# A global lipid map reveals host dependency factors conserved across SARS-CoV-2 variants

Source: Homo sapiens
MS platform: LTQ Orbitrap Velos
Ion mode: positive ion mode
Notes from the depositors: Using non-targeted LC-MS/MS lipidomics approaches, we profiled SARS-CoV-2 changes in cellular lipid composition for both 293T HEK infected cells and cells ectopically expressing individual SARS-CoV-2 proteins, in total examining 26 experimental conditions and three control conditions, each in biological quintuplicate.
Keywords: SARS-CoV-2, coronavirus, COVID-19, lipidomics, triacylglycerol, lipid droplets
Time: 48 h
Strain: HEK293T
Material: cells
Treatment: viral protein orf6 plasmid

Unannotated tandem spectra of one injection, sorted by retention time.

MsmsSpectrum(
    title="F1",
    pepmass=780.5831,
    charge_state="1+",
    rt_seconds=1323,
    mz=[364.4131, 365.3374, 387.3049, 388.3256, 389.3428, 392.3190, 393.3247, 394.3159, 418.3755, 419.4375, 420.3261, 639.0410, 639.7159, 721.5916, 737.5455, 761.5759, 762.6551],
    relInt=[3, 4, 28, 56, 36, 75, 100, 61, 2, 3, 3, 3, 27, 77, 18, 14, 44]
)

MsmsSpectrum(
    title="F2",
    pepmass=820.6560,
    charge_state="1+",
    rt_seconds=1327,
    mz=[184.0599, 508.4888, 518.3620, 524.4018, 633.8542, 634.7305, 635.8672, 665.5002, 678.8008, 679.7502, 759.6782, 760.7951, 761.6843, 762.7046, 777.7499, 802.7954],
    relInt=[23, 3, 2, 4, 3, 3, 8, 3, 6, 18, 4, 15, 63, 100, 6, 8]
)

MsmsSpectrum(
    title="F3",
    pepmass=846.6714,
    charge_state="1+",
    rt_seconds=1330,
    mz=[184.0480, 578.4277, 661.6884, 685.0135, 705.7057, 786.6246, 787.6937, 788.7303],
    relInt=[35, 6, 26, 3, 8, 3, 7, 100]
)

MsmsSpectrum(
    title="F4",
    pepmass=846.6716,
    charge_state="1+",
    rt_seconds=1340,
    mz=[661.6315, 705.5975, 786.5715, 787.5934, 788.6564],
    relInt=[100, 57, 5, 5, 37]
)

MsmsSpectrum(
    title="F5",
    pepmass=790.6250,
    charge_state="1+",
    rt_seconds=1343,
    mz=[184.0426, 185.0477, 186.0185, 506.3781, 746.6607, 747.6452],
    relInt=[100, 22, 5, 3, 3, 3]
)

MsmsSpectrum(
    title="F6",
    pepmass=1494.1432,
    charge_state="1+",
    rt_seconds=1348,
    mz=[605.6480, 606.7809, 607.5336, 734.8678, 746.6840, 747.7633, 748.5901, 760.8624, 782.6812],
    relInt=[100, 16, 9, 8, 29, 31, 20, 11, 7]
)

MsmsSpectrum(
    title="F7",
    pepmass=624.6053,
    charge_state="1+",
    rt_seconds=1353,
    mz=[198.1876, 221.1618, 268.3208, 269.3012, 283.2984, 295.1189, 297.3060, 309.6620, 313.3629, 314.3874, 322.3643, 328.2587, 331.3444, 339.3787, 340.3778, 356.4359, 367.3053, 368.2372, 384.1347, 385.8837, 410.4618, 411.4089, 415.9745, 435.5169, 452.0193, 459.4570, 483.5357, 537.5781, 548.5638, 552.6755, 565.3985, 566.5439, 567.4039, 605.7018, 606.5720, 607.3968],
    relInt=[3, 4, 13, 12, 23, 5, 22, 3, 4, 5, 4, 3, 3, 10, 11, 20, 4, 3, 7, 5, 8, 3, 5, 3, 2, 3, 3, 5, 70, 8, 2, 100, 5, 29, 16, 8]
)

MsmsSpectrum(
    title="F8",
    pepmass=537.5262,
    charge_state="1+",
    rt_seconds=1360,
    mz=[99.0969, 113.1188, 123.1508, 125.0788, 127.1225, 137.0756, 141.1644, 155.1613, 169.2072, 183.2366, 263.2581, 279.9982, 281.2591, 467.4133, 504.2817, 518.6607, 520.0597],
    relInt=[8, 6, 4, 2, 11, 5, 9, 12, 10, 6, 20, 4, 100, 3, 4, 4, 9]
)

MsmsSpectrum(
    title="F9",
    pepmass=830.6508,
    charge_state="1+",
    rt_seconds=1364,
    mz=[184.0536, 184.0740, 185.0776, 830.6511],
    relInt=[1, 22, 3, 100]
)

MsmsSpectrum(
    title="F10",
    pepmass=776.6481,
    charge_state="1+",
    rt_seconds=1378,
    mz=[184.0652, 185.0511, 186.0414, 414.3102, 483.3571, 635.6324, 653.6516, 733.5715],
    relInt=[69, 14, 5, 8, 4, 14, 5, 100]
)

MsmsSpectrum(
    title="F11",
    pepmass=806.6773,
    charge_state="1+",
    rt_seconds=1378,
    mz=[294.3198, 392.3434, 415.3558, 420.3978, 421.3972, 422.4560, 665.6591, 788.6633],
    relInt=[5, 100, 60, 3, 4, 2, 10, 15]
)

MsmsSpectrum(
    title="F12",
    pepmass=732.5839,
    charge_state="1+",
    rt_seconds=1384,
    mz=[184.0679, 266.2673, 267.2756, 364.2828, 365.2829, 366.2719, 367.3296, 368.3488, 369.3472, 392.3342, 393.3677, 394.2928, 591.6258, 714.6164],
    relInt=[6, 3, 3, 71, 100, 60, 20, 41, 27, 9, 12, 5, 2, 48]
)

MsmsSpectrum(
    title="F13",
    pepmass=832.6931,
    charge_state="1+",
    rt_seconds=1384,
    mz=[95.0861, 117.8822, 120.9986, 142.9919, 148.1107, 167.9797, 184.0741, 185.0773, 202.1441, 217.1641, 227.9038, 239.9178, 249.2095, 265.9132, 296.2790, 299.7692, 316.3883, 364.3400, 415.3240, 418.3097, 465.7674, 523.3298, 534.3995, 774.5430],
    relInt=[10, 5, 5, 5, 5, 5, 100, 10, 5, 5, 5, 6, 5, 5, 5, 5, 5, 5, 41, 5, 5, 13, 5, 74]
)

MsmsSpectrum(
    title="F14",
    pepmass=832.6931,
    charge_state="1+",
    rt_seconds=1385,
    mz=[184.1154, 386.4621, 415.3823, 416.3687, 418.2968, 418.9265, 444.4686, 447.3849, 492.5253, 495.4470, 523.3687, 551.5394, 565.6616, 579.6272, 592.3893, 605.6891, 633.8284, 647.7373, 654.6867, 669.4299, 670.7306, 691.6727, 692.5739, 708.7604, 730.6577, 731.7430, 750.7679, 769.7572, 773.7792, 774.6784, 775.7464, 788.7546, 789.6939, 802.5586, 814.6348, 815.7833],
    relInt=[9, 3, 17, 5, 36, 2, 3, 5, 5, 3, 12, 2, 2, 2, 3, 4, 3, 15, 2, 2, 3, 51, 4, 5, 12, 50, 6, 7, 12, 100, 5, 5, 9, 6, 9, 5]
)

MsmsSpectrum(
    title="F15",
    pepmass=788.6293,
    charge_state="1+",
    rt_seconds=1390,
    mz=[184.0294, 392.2891, 589.6597, 729.8854, 730.6019],
    relInt=[20, 8, 4, 21, 100]
)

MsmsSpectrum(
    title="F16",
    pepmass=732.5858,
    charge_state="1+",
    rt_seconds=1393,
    mz=[339.3450, 340.3841, 341.3542, 364.3108, 365.3270, 366.3638, 392.3784, 393.3665, 394.3528, 591.6254, 714.6699],
    relInt=[8, 9, 6, 4, 6, 3, 23, 33, 22, 100, 13]
)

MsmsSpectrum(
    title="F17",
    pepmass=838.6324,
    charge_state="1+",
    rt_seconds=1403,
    mz=[95.0859, 146.9825, 184.0742, 467.2553, 633.5844, 652.6024, 653.6070, 654.6101, 655.5616, 777.5986, 778.6030, 779.5579, 838.6333],
    relInt=[2, 100, 2, 3, 39, 4, 14, 48, 54, 3, 19, 20, 7]
)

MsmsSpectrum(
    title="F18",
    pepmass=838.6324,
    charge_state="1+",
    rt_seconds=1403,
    mz=[654.8468, 655.7089, 777.9958, 779.0012, 779.9421],
    relInt=[2, 15, 11, 100, 100]
)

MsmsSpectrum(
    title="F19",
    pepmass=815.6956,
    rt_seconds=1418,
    mz=[184.0167, 184.9956, 185.9787, 796.6281, 797.7242, 815.6846],
    relInt=[100, 20, 5, 16, 17, 52]
)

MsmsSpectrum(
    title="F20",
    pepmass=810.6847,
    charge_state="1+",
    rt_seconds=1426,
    mz=[90.0722, 95.0863, 109.1018, 120.9666, 133.0866, 146.9825, 164.0090, 184.0743, 185.0783, 207.9989, 247.2066, 262.2543, 417.3355, 418.3419, 419.3463, 467.2525, 605.5640, 626.5880, 627.5248, 627.6041, 647.6004, 669.5824, 687.5779, 750.5798, 751.5746, 767.5626],
    relInt=[3, 8, 4, 20, 5, 100, 36, 54, 8, 8, 4, 6, 5, 12, 10, 4, 25, 49, 11, 57, 38, 24, 3, 20, 57, 6]
)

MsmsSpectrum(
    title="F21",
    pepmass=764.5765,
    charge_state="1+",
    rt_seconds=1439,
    mz=[146.9825, 184.0742, 600.6105, 618.6200, 640.6032],
    relInt=[32, 3, 4, 2, 100]
)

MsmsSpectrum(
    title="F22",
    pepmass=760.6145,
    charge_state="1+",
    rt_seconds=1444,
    mz=[184.0495, 364.2801, 365.3217, 366.2871, 367.3806, 368.3882, 369.3791, 390.3954, 392.3554, 393.3383, 394.3361, 395.4669, 396.4626, 397.4765, 420.4244, 421.4372, 422.3837, 619.6027, 741.0361, 741.7788, 742.6985],
    relInt=[32, 17, 18, 11, 19, 28, 21, 2, 67, 100, 53, 6, 10, 8, 3, 4, 2, 4, 2, 10, 43]
)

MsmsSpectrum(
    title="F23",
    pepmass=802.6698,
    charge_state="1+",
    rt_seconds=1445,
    mz=[184.0417, 185.0424, 759.6031, 760.6130, 802.6635],
    relInt=[57, 4, 3, 3, 100]
)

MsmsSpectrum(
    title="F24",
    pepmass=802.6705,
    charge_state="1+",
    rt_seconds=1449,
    mz=[184.0892, 759.6339, 802.6664],
    relInt=[100, 4, 81]
)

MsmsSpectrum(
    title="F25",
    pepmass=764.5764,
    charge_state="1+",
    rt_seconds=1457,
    mz=[183.9935, 307.2374, 308.2564, 445.3625, 495.2930, 496.2883, 497.3732, 498.3372, 521.5200, 579.5256, 617.5975, 618.6353, 620.5886, 621.6541, 622.6885, 623.6156, 626.7203, 639.6386, 640.6088, 642.8993, 643.6079, 644.6277, 663.4962, 665.5924, 666.6082, 683.9018, 684.8063, 704.6768, 705.4999, 706.7402, 721.7046, 745.6149, 746.6668, 747.5480, 748.6215, 764.5652],
    relInt=[5, 9, 5, 4, 62, 26, 5, 3, 3, 3, 3, 3, 6, 8, 10, 20, 4, 7, 50, 5, 33, 58, 9, 68, 100, 4, 5, 6, 3, 3, 9, 24, 32, 4, 4, 22]
)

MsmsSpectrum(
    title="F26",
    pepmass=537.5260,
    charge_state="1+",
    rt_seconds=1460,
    mz=[99.1388, 113.1239, 123.0817, 127.1005, 139.0311, 141.1253, 155.1303, 165.1971, 169.1867, 179.2185, 183.1996, 225.2772, 239.2515, 253.2863, 269.3088, 281.2532, 297.3426, 299.3568, 519.5602, 520.4863],
    relInt=[16, 15, 10, 18, 3, 27, 33, 7, 24, 6, 12, 39, 24, 2, 2, 100, 55, 5, 3, 3]
)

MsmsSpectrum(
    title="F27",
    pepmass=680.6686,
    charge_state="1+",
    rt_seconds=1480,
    mz=[147.1297, 149.0607, 268.3117, 269.0479, 295.1649, 319.2840, 356.3975, 358.3445, 376.4009, 377.3966, 378.4084, 380.3251, 396.3766, 397.3495, 408.4561, 414.1178, 429.2758, 521.3704, 524.0791, 567.7947, 579.4492, 583.7037, 604.7974, 618.7620, 619.7718, 620.7719, 622.6907, 623.5671, 624.6271, 625.2357, 638.7361, 644.7504, 650.6174, 652.9643, 662.8680, 663.5937],
    relInt=[6, 4, 3, 4, 6, 7, 8, 11, 6, 15, 9, 6, 5, 18, 5, 23, 5, 8, 4, 5, 5, 8, 74, 6, 16, 9, 54, 6, 3, 4, 10, 13, 5, 5, 100, 94]
)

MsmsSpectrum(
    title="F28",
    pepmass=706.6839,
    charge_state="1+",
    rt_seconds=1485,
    mz=[112.0400, 144.0976, 173.9995, 184.0739, 239.1096, 268.9070, 273.0360, 297.1654, 302.8982, 313.2953, 342.2246, 356.3530, 448.3018, 448.7730, 487.2013, 580.3659, 653.9890, 671.3107],
    relInt=[5, 8, 5, 100, 5, 5, 5, 5, 5, 5, 5, 6, 5, 5, 5, 11, 5, 5]
)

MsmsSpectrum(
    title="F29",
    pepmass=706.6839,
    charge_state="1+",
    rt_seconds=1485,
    mz=[184.0897, 232.2775, 263.8737, 276.2934, 280.1965, 321.3074, 342.6996, 356.3983, 357.3541, 401.4775, 451.4314, 454.3340, 456.4009, 533.3972, 540.5383, 565.7382, 576.7049, 579.4644, 580.3976, 608.9127, 618.4984, 624.5842, 629.8040, 630.6268, 632.3076, 646.6268, 648.6485, 649.3430, 650.2346, 660.8333, 674.6082, 675.7886, 686.8679, 687.9047, 688.8216, 689.6185],
    relInt=[62, 6, 6, 7, 4, 6, 14, 20, 9, 5, 5, 8, 6, 6, 7, 6, 11, 15, 100, 5, 6, 6, 5, 53, 7, 22, 50, 5, 7, 5, 11, 55, 11, 55, 96, 17]
)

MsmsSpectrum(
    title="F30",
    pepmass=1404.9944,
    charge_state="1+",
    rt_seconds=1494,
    mz=[521.4878, 535.4373, 549.5830, 561.5332, 575.6685, 733.6546, 765.6797, 798.8890, 799.5692, 813.5564, 817.5415, 825.2458, 826.4069, 827.5861, 831.4929, 841.5092, 843.5931, 844.5363, 845.6298, 853.5292, 857.5641, 859.5427, 867.5875, 871.5415, 872.2732, 873.3950, 879.4491, 885.5455, 895.6967, 898.5549, 1107.8677, 1152.0077, 1164.0397, 1177.7883, 1347.3193, 1405.0109],
    relInt=[10, 4, 10, 5, 16, 4, 4, 8, 22, 59, 20, 11, 10, 16, 92, 14, 24, 6, 29, 30, 31, 16, 18, 100, 5, 5, 10, 50, 6, 8, 4, 16, 5, 8, 4, 6]
)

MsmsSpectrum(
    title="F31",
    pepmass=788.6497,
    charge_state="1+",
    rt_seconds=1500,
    mz=[124.9383, 184.0536, 184.0741, 185.0777, 339.2905, 340.2941, 341.2975, 395.3537, 396.3570, 397.3600, 647.6348],
    relInt=[3, 3, 100, 3, 6, 7, 3, 7, 14, 9, 6]
)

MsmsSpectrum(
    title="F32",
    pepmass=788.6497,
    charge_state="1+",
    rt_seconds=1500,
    mz=[184.0663, 340.3723, 392.4109, 393.3705, 394.4015, 395.4380, 396.4350, 397.4230, 448.4037, 449.4661, 450.4318, 647.6894, 769.7334, 770.7218],
    relInt=[8, 2, 12, 15, 8, 4, 6, 4, 7, 12, 7, 100, 4, 7]
)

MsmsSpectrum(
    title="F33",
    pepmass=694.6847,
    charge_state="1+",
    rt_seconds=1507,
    mz=[156.1896, 184.0876, 311.3562, 326.3167, 338.3608, 339.3983, 365.2546, 372.3477, 382.3173, 383.3952, 408.3491, 420.9463, 424.3118, 432.0207, 437.1917, 452.3873, 474.9212, 502.4084, 547.5038, 575.7592, 579.6777, 612.2599, 618.8111, 621.6812, 634.5825, 635.6879, 636.5925, 638.5452, 663.5200, 664.5232, 676.6457, 677.4025],
    relInt=[6, 3, 8, 3, 51, 45, 7, 4, 10, 12, 12, 3, 2, 7, 6, 6, 6, 3, 8, 4, 2, 2, 5, 3, 6, 2, 2, 100, 3, 2, 54, 2]
)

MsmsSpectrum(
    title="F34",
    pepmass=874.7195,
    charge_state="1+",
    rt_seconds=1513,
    mz=[184.0186, 185.0165, 186.0049, 441.2250, 506.2288, 592.3054, 831.6657],
    relInt=[100, 15, 2, 4, 11, 4, 6]
)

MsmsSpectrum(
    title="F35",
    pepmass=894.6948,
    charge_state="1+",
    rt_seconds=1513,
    mz=[146.9825, 467.2555, 689.6476, 711.6296, 835.6227, 894.6953],
    relInt=[100, 5, 43, 70, 26, 12]
)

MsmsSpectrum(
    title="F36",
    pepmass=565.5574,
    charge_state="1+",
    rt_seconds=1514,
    mz=[113.0757, 123.1183, 125.0400, 127.0684, 137.1597, 141.0712, 151.1472, 155.0785, 169.2029, 183.1465, 193.2458, 197.1646, 211.2199, 221.1995, 225.2795, 235.2282, 239.1537, 253.2371, 257.3106, 281.2736, 291.2767, 297.2672, 309.2133, 313.2319, 327.3972, 547.5798],
    relInt=[15, 8, 4, 18, 5, 23, 4, 22, 30, 24, 4, 23, 11, 2, 7, 2, 19, 41, 8, 26, 48, 58, 100, 2, 4, 2]
)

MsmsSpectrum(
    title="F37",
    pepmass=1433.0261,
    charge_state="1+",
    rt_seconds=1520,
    mz=[297.1904, 548.3279, 561.8529, 562.5198, 731.4522, 738.5740, 824.2601, 825.6200, 826.6533, 831.7367, 832.6583, 839.5986, 840.3838, 844.3735, 845.2739, 850.3475, 854.6409, 858.6305, 866.4852, 867.6128, 868.4684, 870.2662, 871.5668, 872.4197, 874.6937, 883.7195, 885.3468, 886.4392, 905.0890, 1128.8861, 1178.3383, 1345.2556, 1383.9269, 1386.1228, 1404.0938, 1415.1241],
    relInt=[14, 26, 4, 28, 42, 17, 26, 9, 36, 22, 16, 37, 100, 6, 14, 24, 13, 54, 14, 88, 7, 39, 99, 52, 49, 10, 35, 40, 25, 8, 12, 11, 14, 11, 30, 7]
)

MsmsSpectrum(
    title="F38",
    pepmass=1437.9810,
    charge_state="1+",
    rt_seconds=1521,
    mz=[90.9080, 124.9224, 135.1178, 176.9945, 186.9956, 212.8531, 237.2231, 247.8610, 251.2391, 256.9602, 265.2561, 266.9184, 274.9703, 323.9651, 358.1349, 430.3339, 548.0579, 551.4423, 561.4937, 566.9158, 575.5057, 589.5227, 603.5407, 616.6776, 694.4312, 787.6350, 839.7797, 849.4620, 980.2130, 1242.4969],
    relInt=[3, 3, 4, 4, 3, 3, 4, 3, 3, 13, 4, 3, 100, 3, 3, 3, 4, 3, 9, 4, 43, 40, 8, 4, 3, 5, 3, 6, 3, 3]
)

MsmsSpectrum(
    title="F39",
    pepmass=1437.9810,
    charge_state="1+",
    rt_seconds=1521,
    mz=[561.5670, 563.5922, 575.5216, 589.5400, 601.6343, 603.6697, 831.6019, 835.4999, 837.5690, 845.5430, 847.7089, 849.4939, 862.3098, 863.5093, 864.1616, 875.5172, 877.5762],
    relInt=[8, 3, 36, 39, 3, 7, 3, 25, 4, 4, 3, 100, 3, 100, 2, 6, 27]
)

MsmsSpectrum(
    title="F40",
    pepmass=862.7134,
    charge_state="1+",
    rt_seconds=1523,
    mz=[95.8577, 95.9692, 184.0743, 185.0779, 862.7159],
    relInt=[5, 3, 12, 2, 100]
)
